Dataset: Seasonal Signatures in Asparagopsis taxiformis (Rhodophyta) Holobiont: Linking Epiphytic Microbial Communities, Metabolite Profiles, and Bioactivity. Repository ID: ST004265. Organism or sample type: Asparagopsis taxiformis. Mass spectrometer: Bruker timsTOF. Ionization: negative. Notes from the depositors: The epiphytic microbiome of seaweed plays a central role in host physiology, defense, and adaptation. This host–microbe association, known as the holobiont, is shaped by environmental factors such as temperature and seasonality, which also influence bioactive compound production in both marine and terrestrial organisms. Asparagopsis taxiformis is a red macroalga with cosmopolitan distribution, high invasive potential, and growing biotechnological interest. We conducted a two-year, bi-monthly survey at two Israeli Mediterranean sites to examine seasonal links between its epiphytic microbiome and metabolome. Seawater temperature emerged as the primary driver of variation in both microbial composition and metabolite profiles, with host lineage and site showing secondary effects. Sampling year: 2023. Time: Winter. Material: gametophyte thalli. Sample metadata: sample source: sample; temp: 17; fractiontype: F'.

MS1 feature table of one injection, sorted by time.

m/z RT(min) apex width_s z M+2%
599.5446 9.31 2.6e3 17 - -
679.1036 9.31 1.6e3 9 - -
681.1030 9.31 1.6e3 7 - -
307.2648 9.37 3.3e3 13 - -
488.1938 9.37 1.5e3 44 - -
595.0466 9.40 6.5e3 9 - -
494.3494 9.40 5.8e3 13 - -
447.2372 9.40 2.7e3 48 - -
299.0272 9.40 2.2e3 13 - -
555.0933 9.44 6.5e3 7 - -
597.0443 9.44 5.7e3 9 - -
246.8262 9.44 1.4e3 92 - -
410.2663 9.47 2.8e3 58 - -
118.9263 9.47 1.3e3 13 - -
491.3741 9.50 6.3e3 8 - -
411.2581 9.50 2.1e3 65 - -
448.2416 9.50 1.3e3 11 - -
305.2490 9.53 3.4e3 8 - -
652.2868 9.53 3.2e3 11 - -
701.4425 9.53 1.8e3 7 - -
715.4581 9.56 4.7e3 12 1 -
503.3742 9.56 3.5e3 7 - -
297.2793 9.56 3.4e3 13 - -
517.3897 9.56 3.3e3 7 - -
488.2572 9.56 1.6e3 11 - -
720.2951 9.59 4.9e3 12 - -
328.2861 9.59 3.3e3 10 - -
323.2596 9.59 3.1e3 16 - -
734.3098 9.59 1.9e3 9 - -
395.3166 9.62 5.6e3 6 - -
236.1057 9.62 1.4e3 27 - -
556.2691 9.62 1.3e3 12 - -
428.3205 9.64 2.3e3 6 - -
653.4294 9.67 2.2e3 18 - -
747.4461 9.67 1.7e3 31 - -
381.3737 9.67 1.4e3 16 - -
625.5593 9.70 3.6e3 10 - -
223.0287 9.73 5.3e3 9 - -
595.3862 9.73 1.8e3 23 - -
220.1471 9.73 1.6e3 29 - -
369.3010 9.76 6.1e3 9 - -
548.4254 9.76 4.4e3 100 - -
221.1546 9.76 2.2e3 92 - -
478.3540 9.79 6.0e3 11 - -
666.3032 9.79 5.2e3 18 1 -
536.2948 9.79 4.2e3 18 1 -
634.2840 9.79 1.7e3 15 - -
332.2970 9.82 7.5e3 17 - -
305.0035 9.82 4.2e3 15 - -
345.0165 9.82 4.0e3 15 - -
639.2324 9.82 2.6e3 9 - -
560.2783 9.82 2.4e3 13 - -
620.2967 9.82 1.9e3 8 - -
435.2970 9.82 1.9e3 74 - -
488.2572 9.86 5.9e3 11 - -
612.2724 9.86 4.7e3 11 - -
456.2704 9.86 2.0e3 20 - -
759.5442 9.86 1.9e3 8 - -
540.2724 9.86 1.5e3 9 - -
230.8313 9.89 7.0e3 17 - -
403.3073 9.89 6.5e3 13 - -
757.6571 9.89 4.4e3 7 - -
448.2442 9.89 2.3e3 8 - -
505.3899 9.95 5.0e3 13 - -
913.5826 9.95 1.4e3 7 - -
445.3676 10.07 4.4e3 9 - -
720.3202 10.07 2.2e3 22 - -
771.4405 10.07 1.9e3 15 - -
239.0606 10.07 1.7e3 9 - -
773.4395 10.07 1.3e3 8 - -
441.2630 10.10 5.2e3 59 - -
625.3883 10.10 4.8e3 7 - -
326.2704 10.13 2.0e3 7 - -
595.4216 10.17 6.3e3 6 - -
587.1976 10.17 5.3e3 9 - -
583.2006 10.17 5.2e3 9 - -
631.2032 10.17 5.1e3 9 - -
621.1741 10.17 3.3e3 7 - -
734.3090 10.17 3.2e3 9 - -
623.1726 10.17 2.7e3 7 - -
503.3739 10.17 2.2e3 24 - -
328.2859 10.20 5.9e3 11 - -
832.3237 10.23 4.9e3 37 1 -
465.3076 10.23 3.5e3 74 1 -
839.5888 10.23 3.1e3 21 1 -
456.2739 10.23 3.1e3 8 - -
626.2715 10.23 2.7e3 13 - -
714.3392 10.23 1.7e3 11 - -
907.2760 10.26 2.1e3 7 - -
825.5714 10.26 1.9e3 13 - -
442.2648 10.26 1.7e3 53 - -
909.2741 10.26 1.6e3 7 - -
377.2950 10.29 6.0e3 79 - -
365.3426 10.29 5.2e3 19 - -
311.2957 10.29 4.2e3 7 - -
818.3082 10.29 3.0e3 37 1 -
484.3058 10.29 1.8e3 13 - -
393.3738 10.29 1.7e3 13 - -
429.2132 10.29 1.5e3 50 - -
651.5205 10.32 1.6e3 34 - -
681.3219 10.32 1.4e3 13 - -
407.3526 10.35 4.7e3 7 - -
392.3120 10.35 3.4e3 70 - -
305.0034 10.35 1.8e3 7 - -
332.2960 10.38 5.1e3 17 - -
496.2821 10.38 4.8e3 19 1 -
405.0368 10.38 4.8e3 15 - -
391.0210 10.38 4.5e3 15 - -
689.3174 10.38 1.7e3 13 - -
477.2798 10.38 1.7e3 7 - -
536.2947 10.38 1.6e3 13 - -
378.2962 10.38 1.3e3 47 - -
294.1790 10.38 1.3e3 34 - -
366.2676 10.38 1.3e3 21 - -
323.2956 10.41 2.1e3 11 - -
665.4896 10.41 2.0e3 91 - -
478.3593 10.41 1.9e3 17 - -
178.8444 10.41 1.8e3 63 - -
496.4006 10.45 6.5e3 7 - -
297.2800 10.45 5.6e3 13 - -
172.9104 10.48 7.2e3 9 - -
681.4116 10.48 6.8e3 9 1 -
510.4163 10.48 5.8e3 7 - -
554.2717 10.48 5.7e3 7 - -
336.3272 10.48 3.8e3 7 - -
625.3956 10.48 2.9e3 48 - -
555.2673 10.48 2.8e3 118 1 -
491.3743 10.48 2.1e3 7 - -
237.0986 10.48 1.9e3 48 - -
451.4517 10.48 1.4e3 30 - -
236.1058 10.48 1.3e3 43 - -
915.5985 10.51 5.6e3 13 1 -
351.2033 10.51 4.2e3 131 - -
367.2624 10.51 1.6e3 50 - -
130.9929 10.51 1.3e3 15 - -
166.9173 10.51 1.3e3 21 - -
475.3220 10.54 5.1e3 7 - -
365.2652 10.54 4.1e3 56 - -
664.4901 10.54 3.6e3 101 - -
461.3627 10.54 3.4e3 19 - -
665.5353 10.54 1.7e3 52 - -
743.4119 10.54 1.4e3 9 - -
465.3586 10.57 4.8e3 8 - -
662.3268 10.57 3.0e3 13 - -
750.3045 10.57 2.5e3 13 - -
215.8381 10.57 1.7e3 63 - -
103.0037 10.57 1.3e3 11 - -
477.3579 10.60 5.3e3 9 - -
670.4140 10.60 3.1e3 8 - -
713.4027 10.60 2.9e3 21 - -
615.3646 10.60 1.9e3 11 - -
242.8299 10.60 1.7e3 15 - -
134.8656 10.60 1.6e3 17 - -
489.3802 10.60 1.3e3 34 - -
663.4878 10.63 7.0e3 96 - -
715.4208 10.63 1.6e3 9 - -
282.2805 10.66 6.5e3 13 - -
344.2804 10.66 6.3e3 15 1 -
736.2885 10.66 6.1e3 15 1 -
734.3093 10.66 6.0e3 28 - -
328.2854 10.66 5.1e3 11 - -
591.4306 10.66 2.0e3 19 - -
365.2844 10.66 1.9e3 7 - -
487.3659 10.66 1.3e3 21 - -
726.2601 10.70 2.9e3 13 - -
759.6177 10.70 2.7e3 68 - -
726.4440 10.70 1.9e3 9 - -
549.4234 10.70 1.8e3 43 - -
732.2942 10.73 7.2e3 9 - -
505.3895 10.73 4.4e3 20 - -
419.1514 10.73 4.3e3 58 - -
409.3116 10.73 4.0e3 7 - -
485.2712 10.73 3.5e3 68 - -
216.8538 10.73 2.5e3 24 - -
605.4455 10.73 2.3e3 76 - -
687.5058 10.73 2.2e3 11 - -
751.5373 10.73 1.8e3 28 - -
513.3599 10.76 7.5e3 44 1 -
366.1657 10.76 5.0e3 75 - -
537.3952 10.76 3.8e3 43 - -
553.3121 10.76 3.6e3 37 - -
555.3095 10.76 3.4e3 93 - -
729.4327 10.76 3.3e3 26 1 -
741.4328 10.76 3.2e3 19 - -
710.4099 10.76 2.9e3 11 - -
943.1391 10.76 2.7e3 7 - -
757.4272 10.76 2.4e3 28 - -
421.1487 10.76 1.9e3 26 - -
144.9648 10.76 1.8e3 180 - -
540.3286 10.76 1.7e3 52 - -
679.3955 10.79 4.6e3 17 - -
479.3050 10.79 4.2e3 56 - -
495.3222 10.79 4.1e3 13 - -
481.3039 10.79 4.0e3 26 - -
196.8427 10.79 3.8e3 9 - -
771.4425 10.79 3.5e3 19 - -
611.3831 10.79 3.4e3 43 - -
1002.3501 10.79 2.7e3 26 - -
633.2875 10.79 2.4e3 47 - -
174.0773 10.79 2.3e3 30 - -
